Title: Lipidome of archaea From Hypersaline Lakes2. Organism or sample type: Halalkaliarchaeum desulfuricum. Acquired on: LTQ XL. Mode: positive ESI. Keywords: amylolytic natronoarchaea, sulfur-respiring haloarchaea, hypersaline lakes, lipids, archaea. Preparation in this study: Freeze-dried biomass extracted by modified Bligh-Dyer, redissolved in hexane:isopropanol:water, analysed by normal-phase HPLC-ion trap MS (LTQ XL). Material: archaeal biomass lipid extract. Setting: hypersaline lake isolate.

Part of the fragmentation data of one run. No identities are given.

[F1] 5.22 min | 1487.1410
mz,intensity
1470.902,438
1469.729,999
1219.604,342
1161.563,366
1103.665,176
1102.843,120
1046.512,135
1045.566,440
1044.772,112
988.663,182
987.540,384
929.499,309
928.812,208
871.323,453
814.371,204
813.332,567
756.316,191
755.271,276
697.541,433
657.596,112
639.374,400
581.273,386
524.365,123
523.283,491
466.290,119
465.183,498
407.241,493
349.194,532

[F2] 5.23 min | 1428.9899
mz,intensity
1412.820,306
1411.782,999
1220.513,76
1219.603,107
1161.512,240
1104.514,132
1103.356,198
1046.607,130
1045.505,216
988.512,84
987.607,116
987.004,80
930.476,103
929.425,373
872.234,124
871.401,153
814.308,141
813.320,318
756.352,84
755.346,312
697.345,301
639.282,368
581.323,312
523.212,334
465.284,280
407.324,290
349.094,308
291.301,191

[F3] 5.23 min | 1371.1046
mz,intensity
1354.783,380
1353.664,999
1335.677,52
1277.769,64
1162.134,51
1045.715,122
1045.082,49
1005.649,67
988.389,54
987.366,192
930.301,121
929.294,129
871.403,217
813.538,118
812.717,75
755.338,215
715.621,53
697.365,188
639.393,140
582.292,55
581.289,258
523.229,178
465.376,251
464.739,56
407.277,270
349.301,180
347.298,73
291.213,143

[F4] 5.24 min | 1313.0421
mz,intensity
1296.758,581
1295.683,999
1161.440,60
1104.576,82
1103.389,64
1045.714,60
988.372,66
987.321,174
930.517,63
929.578,130
871.331,165
814.445,67
813.334,241
755.324,194
697.377,195
639.404,172
582.141,62
581.228,235
524.270,56
523.235,212
483.529,45
466.386,44
465.224,213
407.201,323
404.965,44
349.290,268
291.181,254
289.220,63

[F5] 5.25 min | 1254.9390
mz,intensity
1238.698,428
1237.662,999
1103.666,33
1045.185,47
988.441,34
987.424,81
930.575,36
929.384,81
872.414,35
871.377,95
813.358,94
756.405,31
755.285,89
698.364,39
697.218,154
640.351,33
639.359,149
581.226,119
523.134,108
465.281,162
407.147,175
349.188,134
291.182,120
271.306,36

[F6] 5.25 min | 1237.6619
mz,intensity
1179.820,196
1161.447,265
1103.609,146
1005.875,70
929.122,148
889.596,51
871.395,692
813.273,346
755.374,717
697.250,194
657.359,147
639.518,734
599.147,98
541.708,177
523.318,606
520.837,209
465.216,630
407.277,485
406.244,355
405.257,113
367.399,150
349.263,999
332.794,95
291.050,773
271.106,97

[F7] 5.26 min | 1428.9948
mz,intensity
1412.843,598
1411.688,999
1354.884,108
1353.636,116
1277.918,238
1219.423,184
1162.271,118
1161.478,231
1104.463,112
1103.388,206
1046.440,129
1045.548,334
988.451,162
987.448,396
929.342,437
871.324,292
813.386,298
773.490,168
755.319,334
697.354,323
639.474,246
581.397,422
523.297,423
465.210,369
408.350,116
407.209,498
349.158,489
291.145,115

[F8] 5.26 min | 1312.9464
mz,intensity
1296.701,482
1295.678,999
1295.025,139
1277.503,64
1237.597,57
1219.433,66
1103.304,109
1046.413,105
1045.289,189
987.493,94
929.360,181
872.423,50
871.407,179
814.179,61
813.222,215
756.101,69
755.274,163
697.241,209
639.271,208
599.363,83
582.257,59
581.291,262
523.205,269
465.220,266
408.312,48
407.056,299
349.220,246
291.213,278

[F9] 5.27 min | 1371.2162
mz,intensity
1354.808,564
1353.718,999
1161.525,168
1104.549,102
1103.392,156
1046.489,83
1045.636,224
988.373,86
987.325,252
930.389,129
929.407,243
871.442,312
814.376,107
813.433,342
756.448,122
755.254,229
698.565,72
697.317,331
640.456,83
639.225,312
582.349,97
581.276,201
523.353,404
522.564,72
465.311,513
407.225,339
349.161,423
291.205,319

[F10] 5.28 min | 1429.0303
mz,intensity
1412.877,615
1411.718,999
1220.584,125
1219.769,108
1161.470,245
1103.601,174
1046.448,180
1045.549,290
988.525,121
987.394,325
930.421,138
929.453,293
871.419,290
814.294,206
813.424,250
755.374,350
698.439,122
697.381,342
657.531,115
639.286,292
581.210,302
524.210,102
523.163,440
465.470,194
464.799,120
407.129,588
349.220,446
291.254,122

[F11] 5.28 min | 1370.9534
mz,intensity
1354.813,301
1353.779,999
1296.852,54
1295.656,81
1161.441,119
1104.398,51
1103.312,101
1046.732,47
1045.552,207
987.243,215
947.311,47
930.693,99
929.479,153
872.365,109
871.524,238
814.566,67
813.337,169
756.399,45
755.373,227
697.259,170
639.273,214
582.373,47
581.350,221
523.157,249
465.411,226
407.339,303
349.259,181
291.202,177

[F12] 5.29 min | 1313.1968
mz,intensity
1296.810,584
1295.689,999
1277.332,45
1045.412,189
1006.620,57
987.504,164
930.427,124
929.410,116
889.431,43
872.595,90
871.327,226
814.339,53
813.319,202
773.598,48
755.269,213
715.662,56
698.468,43
697.403,238
640.466,62
639.160,255
581.266,226
524.277,47
523.239,160
466.262,52
465.209,193
407.370,247
349.315,310
291.131,256

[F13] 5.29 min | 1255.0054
mz,intensity
1238.739,496
1237.738,999
1179.641,32
1161.556,38
1103.656,64
1046.399,31
1045.394,44
987.419,79
929.626,105
872.423,32
871.368,115
814.379,51
813.342,109
755.919,55
755.234,75
697.747,115
697.005,36
657.505,53
639.302,148
581.262,124
524.307,38
523.345,190
465.449,169
464.656,32
407.104,172
349.193,173
291.233,162

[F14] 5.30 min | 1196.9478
mz,intensity
1180.696,419
1179.637,999
1045.372,32
987.527,52
929.429,33
872.526,35
871.548,56
814.235,31
813.442,45
755.266,122
697.287,99
640.281,45
639.101,104
599.484,40
582.427,49
581.182,126
523.390,124
466.312,33
465.109,132
407.270,176
349.192,165
347.237,34
291.071,183
270.961,33

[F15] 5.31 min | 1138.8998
mz,intensity
1136.079,73
1122.718,404
1121.646,999
1121.033,114
1063.792,37
871.267,53
814.556,46
813.329,82
756.277,32
755.453,76
697.322,144
662.684,39
661.625,87
657.554,35
643.641,61
639.369,117
581.294,106
523.160,135
483.344,36
466.493,45
465.198,166
407.219,157
349.286,170
347.125,45
291.211,205
289.153,34
233.204,111

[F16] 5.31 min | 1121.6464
mz,intensity
1104.276,136
1103.535,214
1092.568,140
1063.614,529
1045.436,212
929.498,163
871.441,132
814.373,139
813.292,619
756.095,436
715.595,134
697.634,515
644.406,118
643.405,216
639.410,450
581.465,556
523.678,116
483.338,169
465.319,659
407.332,609
406.709,138
391.385,123
367.310,163
349.196,999
331.256,316
329.248,120
271.285,298
233.061,664

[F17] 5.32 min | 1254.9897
mz,intensity
1238.816,379
1237.751,999
1103.290,36
987.546,57
929.676,54
871.335,84
813.315,59
755.280,115
697.290,127
640.383,35
639.183,99
582.380,33
581.374,152
523.268,137
465.248,154
407.247,182
349.180,185
347.313,36
291.157,160

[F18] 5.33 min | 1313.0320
mz,intensity
1296.640,378
1295.726,999
1295.062,55
1161.572,47
1104.567,54
1103.473,78
1046.390,45
1045.331,137
988.453,57
987.307,191
947.610,53
930.447,50
929.360,156
871.501,131
831.481,46
813.559,160
812.947,101
756.418,46
755.447,217
697.100,168
639.193,187
581.457,159
523.173,159
465.342,271
407.250,232
350.303,55
349.179,231
291.152,228

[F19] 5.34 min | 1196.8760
mz,intensity
1180.611,356
1179.653,999
1161.575,35
1121.787,43
1045.402,33
929.554,99
871.385,71
814.357,32
813.391,60
755.626,86
754.925,35
698.309,31
697.278,127
640.525,32
639.405,116
582.271,47
581.262,155
541.477,33
523.143,162
465.290,137
408.131,33
407.130,156
349.208,155
291.218,160
288.982,34

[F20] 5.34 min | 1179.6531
mz,intensity
1161.132,122
1121.892,240
1103.885,127
929.842,156
929.074,182
881.906,181
871.791,229
832.602,149
813.401,333
755.398,397
715.550,176
697.363,379
640.503,117
639.695,310
639.052,718
620.397,128
600.573,154
581.309,136
541.686,556
523.475,195
465.222,204
407.236,609
405.292,211
367.413,133
349.059,999
347.064,137
291.166,900
233.173,183

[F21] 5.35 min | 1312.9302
mz,intensity
1311.180,40
1296.685,416
1295.682,999
1277.578,59
1104.305,53
1103.314,84
1045.751,163
1005.706,61
987.446,79
929.410,133
872.217,40
871.122,107
831.326,47
813.414,189
756.332,49
755.332,207
715.525,48
697.241,204
640.398,49
639.226,178
581.244,207
523.334,200
465.258,200
407.246,241
387.332,53
349.132,190
347.232,53
291.268,183

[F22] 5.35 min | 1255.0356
mz,intensity
1238.744,367
1237.715,999
1045.539,50
987.608,58
930.591,32
929.553,70
871.389,78
814.504,35
813.313,92
773.498,37
755.398,148
698.311,46
697.234,124
639.283,142
581.332,101
541.574,31
523.181,158
465.290,166
408.221,33
407.195,180
405.393,33
349.215,171
346.944,31
291.270,163

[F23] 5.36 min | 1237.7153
mz,intensity
1218.438,150
1179.737,523
1161.677,130
1100.376,156
1063.362,155
1045.707,133
987.388,67
929.044,94
889.755,43
871.513,331
831.624,363
812.766,181
773.803,110
755.577,498
697.604,170
657.244,257
639.119,71
581.593,249
523.266,673
483.539,58
465.348,519
449.189,367
425.499,152
407.179,913
406.498,66
349.064,999

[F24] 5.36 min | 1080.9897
mz,intensity
1064.739,477
1063.604,999
1005.924,32
871.336,36
813.376,54
755.245,78
697.282,80
639.326,117
581.288,103
524.094,37
523.154,120
465.370,104
408.131,31
407.123,158
349.209,199
291.206,171
289.107,34
233.142,116
231.149,35

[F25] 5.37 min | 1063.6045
mz,intensity
1005.575,158
1004.746,140
929.429,384
871.510,194
814.462,104
813.257,293
773.868,99
755.807,131
715.507,459
698.178,83
697.205,242
640.793,80
639.586,156
638.909,121
599.634,85
581.460,657
541.559,266
523.339,754
488.342,154
466.424,161
465.434,174
408.027,153
407.175,316
349.192,580
346.972,266
291.306,999
289.170,196
233.287,607

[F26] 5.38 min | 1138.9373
mz,intensity
1136.073,54
1122.595,312
1121.612,999
929.474,41
871.320,61
814.461,48
813.386,95
756.197,37
755.247,87
697.350,58
661.658,136
643.508,50
639.324,106
582.203,32
581.271,112
523.203,89
465.182,118
407.202,122
349.114,154
291.241,157
233.191,102

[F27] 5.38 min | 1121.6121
mz,intensity
1119.324,129
1103.723,257
1103.017,310
1060.164,166
996.042,220
987.586,129
930.667,209
929.617,266
871.659,294
813.303,584
755.533,620
715.697,308
697.519,268
657.471,646
643.432,128
639.446,391
625.508,189
581.334,436
524.339,307
523.329,450
483.418,128
465.273,974
407.267,999
349.324,781
329.044,128
291.331,707
233.139,150
231.192,181

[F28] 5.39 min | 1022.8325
mz,intensity
1006.714,467
1005.611,999
755.339,49
697.339,63
639.444,84
638.789,32
627.468,52
581.293,120
523.252,106
465.279,140
408.393,34
407.190,172
349.183,167
347.333,39
291.126,171
289.233,33
271.153,36
233.259,184
231.065,38

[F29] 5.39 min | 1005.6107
mz,intensity
1003.230,105
987.285,271
948.699,172
947.820,108
929.540,102
872.189,141
871.295,135
813.353,274
755.870,114
755.216,255
697.520,567
657.249,183
639.282,790
581.360,444
541.453,130
524.226,175
523.146,999
465.019,536
425.379,125
407.307,459
406.691,253
405.244,186
350.074,110
349.067,684
347.324,210
291.286,673
233.204,849
231.172,118

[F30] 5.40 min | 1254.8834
mz,intensity
1238.834,323
1237.697,999
1103.389,41
1045.418,31
987.649,67
929.471,90
871.341,98
813.365,99
755.368,95
715.649,47
697.255,165
657.474,39
639.461,111
599.594,39
581.322,102
523.246,153
465.181,136
407.194,155
349.152,205
291.168,164

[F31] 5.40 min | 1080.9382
mz,intensity
1064.623,462
1063.596,999
871.342,39
813.388,63
756.387,30
755.490,63
697.290,83
639.383,86
582.403,50
581.323,116
524.228,36
523.199,104
466.242,31
465.310,129
407.271,214
349.114,167
291.353,143
289.300,31
233.096,126

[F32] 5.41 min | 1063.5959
mz,intensity
1045.890,159
1044.899,85
1005.649,93
947.873,100
929.390,129
871.279,207
773.719,140
755.568,120
715.716,94
698.501,413
697.252,339
640.519,91
639.692,508
638.977,337
600.292,112
581.215,256
541.438,116
523.237,366
466.251,132
465.207,463
407.154,375
349.365,999
347.307,102
293.323,152
292.064,133
291.100,737
288.976,97
233.254,464

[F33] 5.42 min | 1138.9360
mz,intensity
1136.045,97
1122.708,391
1121.657,999
929.374,34
871.548,31
813.608,42
755.458,62
697.341,129
661.466,181
644.633,33
643.561,75
639.407,103
582.443,40
581.255,110
524.387,33
523.293,107
465.209,158
408.242,40
407.202,193
367.386,39
349.335,172
291.156,172
233.237,98

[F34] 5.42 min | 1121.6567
mz,intensity
1103.272,267
1092.723,129
1063.535,290
1006.400,184
987.322,126
947.763,86
871.982,135
813.584,202
773.788,595
754.923,260
715.449,170
698.534,152
697.670,210
658.218,87
657.549,239
643.274,162
639.044,167
626.581,110
581.287,386
553.688,119
523.325,655
465.176,999
406.924,288
349.283,987
347.351,178
333.236,122
291.311,229
233.273,161

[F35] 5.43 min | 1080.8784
mz,intensity
1064.648,417
1063.575,999
813.261,38
755.418,77
697.401,88
640.393,32
639.204,82
599.463,32
581.283,126
523.176,121
465.200,175
407.370,152
349.072,160
291.232,147
233.204,140

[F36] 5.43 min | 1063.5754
mz,intensity
1060.681,83
1045.810,248
1006.647,210
1005.718,89
987.146,193
929.432,106
889.390,262
871.686,175
830.980,85
755.270,585
715.673,128
697.491,249
657.452,146
639.415,893
581.049,304
526.442,141
524.104,186
523.178,606
465.357,708
464.395,117
426.419,93
407.059,825
349.310,711
291.070,999
289.165,120
275.214,85
233.131,495
231.123,153

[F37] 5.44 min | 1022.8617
mz,intensity
1006.644,355
1005.622,999
755.370,39
697.210,54
639.293,77
581.234,77
523.205,117
465.252,102
407.262,140
349.268,123
291.144,147
289.237,32
233.143,165
231.191,31

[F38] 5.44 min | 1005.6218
mz,intensity
984.656,84
947.562,239
929.710,86
889.896,90
813.204,186
756.387,146
755.276,725
715.666,168
697.506,430
696.841,76
648.276,87
640.359,102
639.286,487
609.718,121
600.466,74
599.288,159
581.258,480
523.241,651
483.356,155
465.220,757
408.469,88
407.309,608
350.037,90
349.110,679
291.243,762
271.244,123
233.252,999
231.204,164

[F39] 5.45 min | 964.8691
mz,intensity
948.510,396
947.552,999
697.283,37
639.412,88
581.411,47
523.245,120
465.241,125
407.199,143
349.107,157
291.164,166
289.230,32
271.184,31
233.124,172

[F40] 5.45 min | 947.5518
mz,intensity
889.554,72
871.201,111
813.314,103
755.297,192
715.477,68
697.384,348
657.528,235
639.267,602
599.565,284
582.560,63
581.489,652
580.869,80
541.562,69
523.090,550
483.319,173
465.245,665
425.334,70
408.045,86
407.123,942
367.423,131
349.171,999
347.383,80
292.269,136
291.303,925
289.042,98
271.272,155
233.226,955
231.217,166

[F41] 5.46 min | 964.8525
mz,intensity
948.606,406
947.605,999
946.992,103
697.279,47
639.217,62
581.437,53
523.293,87
466.145,36
465.156,103
408.229,31
407.176,131
349.214,150
291.157,170
271.237,33
233.113,150
231.048,30

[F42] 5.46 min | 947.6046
mz,intensity
890.662,60
889.475,254
872.751,55
871.088,76
813.803,57
797.748,52
773.515,92
755.381,146
697.406,130
657.546,121
639.111,406
599.518,255
581.361,367
541.421,170
524.596,75
523.232,345
483.418,189
465.228,732
407.262,656
350.014,73
349.059,661
347.392,84
309.331,78
291.249,999
289.098,115
271.281,134
234.215,102
233.245,516

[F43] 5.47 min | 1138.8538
mz,intensity
1136.918,53
1135.936,78
1122.622,437
1121.558,999
987.488,34
871.597,31
831.511,31
814.459,45
813.364,57
755.317,91
698.234,46
697.328,93
662.541,38
661.538,158
643.474,49
639.367,100
582.427,41
581.318,100
524.317,49
523.302,104
465.197,154
425.498,36
407.333,151
349.087,172
291.209,144
289.121,39
233.236,102

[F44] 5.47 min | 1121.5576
mz,intensity
1084.077,393
1075.760,194
987.638,370
947.677,398
871.001,96
813.777,229
813.047,310
755.498,269
715.803,601
698.700,277
697.489,999
678.969,187
657.476,300
639.556,241
599.352,422
581.414,419
529.136,184
523.208,740
505.097,319
482.497,352
467.205,145
465.060,432
425.425,106
408.286,192
407.332,521
406.495,312
291.110,471
233.039,428

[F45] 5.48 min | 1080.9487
mz,intensity
1064.622,379
1063.682,999
1063.013,84
813.491,51
755.176,62
715.590,30
697.308,76
657.661,31
639.279,98
581.325,91
523.295,121
483.489,31
465.171,161
407.139,187
349.269,149
291.176,152
289.036,33
233.182,120

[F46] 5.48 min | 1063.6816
mz,intensity
1045.609,92
1005.661,123
1001.820,85
928.973,169
872.463,170
814.592,100
813.573,272
774.511,222
773.721,213
755.427,654
715.786,215
697.365,657
639.535,500
599.608,111
581.316,624
523.304,912
483.545,293
465.325,999
408.233,220
407.185,426
405.208,102
349.118,336
291.329,539
289.184,168
235.271,189
233.206,422
232.093,153
231.280,169

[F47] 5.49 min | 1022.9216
mz,intensity
1006.673,410
1005.535,999
813.283,36
755.342,54
697.330,62
639.291,92
581.223,90
523.221,108
465.153,149
407.128,173
349.192,153
291.170,180
233.178,168

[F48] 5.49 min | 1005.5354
mz,intensity
987.322,220
947.779,134
929.467,256
813.457,132
755.659,258
715.662,154
698.409,89
697.499,309
657.544,97
639.399,469
611.875,92
599.292,175
582.264,76
581.406,999
541.528,136
523.255,509
483.583,352
465.335,498
425.277,147
407.190,603
367.096,69
349.276,456
348.232,87
347.137,168
291.125,742
271.197,173
233.293,615
231.245,226

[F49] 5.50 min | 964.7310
mz,intensity
948.604,367
947.498,999
697.525,38
639.254,65
581.400,78
541.481,31
523.196,88
465.227,109
407.256,150
349.128,150
291.155,182
289.063,31
233.248,149
231.131,36

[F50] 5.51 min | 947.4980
mz,intensity
930.654,135
929.555,98
889.730,330
871.529,116
813.603,107
773.313,93
755.377,402
697.264,344
657.340,93
640.443,116
639.250,260
599.505,310
581.466,335
580.857,104
541.417,154
523.216,395
483.420,159
465.291,677
425.428,106
407.154,999
389.388,112
350.312,106
349.216,900
347.182,137
291.352,917
274.956,230
271.152,100
233.152,625

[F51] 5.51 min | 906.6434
mz,intensity
890.625,442
889.555,999
639.324,51
581.418,53
541.632,33
523.142,81
465.228,90
407.171,135
349.141,149
291.170,152
233.189,144
